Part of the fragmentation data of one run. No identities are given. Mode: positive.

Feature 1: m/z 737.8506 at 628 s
big peaks (>25%): 467.309	409.266	496.330	438.286	438.792	525.347	380.245	447.296	351.224	389.255

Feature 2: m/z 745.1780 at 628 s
big peaks (>25%): 745.177
small peaks (<5%): 438.289	679.475	621.417	117.092	737.506	467.307	539.271	117.962	738.507

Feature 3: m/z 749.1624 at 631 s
big peaks (>25%): 745.514	745.847	746.181
mid-size peaks (5-25%): 745.174	746.516
small peaks (<5%): 737.500	505.343	747.198	190.899	745.425

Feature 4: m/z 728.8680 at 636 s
big peaks (>25%): 117.092	108.086	137.107	175.133	505.334	233.175	447.292	389.249	166.127	195.148

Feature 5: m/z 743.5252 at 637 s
big peaks (>25%): 115.076	262.135	737.507	175.135	467.805	232.107	203.094	233.176	621.418	155.077

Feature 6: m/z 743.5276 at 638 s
big peaks (>25%): 117.092	409.768	467.300	174.072	438.285	389.242	233.115	115.075	505.339	291.153

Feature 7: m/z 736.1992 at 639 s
big peaks (>25%): 438.288	409.268	467.310	496.330	467.812	380.245	525.352	447.293	389.249	554.372

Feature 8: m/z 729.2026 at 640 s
big peaks (>25%): 108.086	117.092	175.133	166.128	233.174	115.076	505.331	621.420	87.044	389.252

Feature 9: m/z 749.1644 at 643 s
big peaks (>25%): 745.512	745.846	746.181
mid-size peaks (5-25%): 745.176	746.507
small peaks (<5%): 746.855	117.090	108.086	563.377	744.847

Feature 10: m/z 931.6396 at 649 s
big peaks (>25%): 931.646
mid-size peaks (5-25%): 190.902	117.957
small peaks (<5%): 745.184

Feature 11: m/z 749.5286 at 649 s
big peaks (>25%): 745.845	746.182	746.518
mid-size peaks (5-25%): 745.509	175.134	679.457	115.076	233.174	203.094	563.377

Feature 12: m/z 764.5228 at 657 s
big peaks (>25%): 764.525
small peaks (<5%): 554.375	115.965	307.114	679.442	158.126	745.164	467.318	365.145

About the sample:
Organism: Homo sapiens
Mass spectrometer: maXis
Study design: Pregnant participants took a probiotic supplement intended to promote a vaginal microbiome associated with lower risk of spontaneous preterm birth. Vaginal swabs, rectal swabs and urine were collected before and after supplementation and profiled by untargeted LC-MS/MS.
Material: vaginal swab
Method: C18 RP-UHPLC, positive, Bruker maXis Impact
Clinical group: pregnant
Treatment: after probiotic supplement
Study: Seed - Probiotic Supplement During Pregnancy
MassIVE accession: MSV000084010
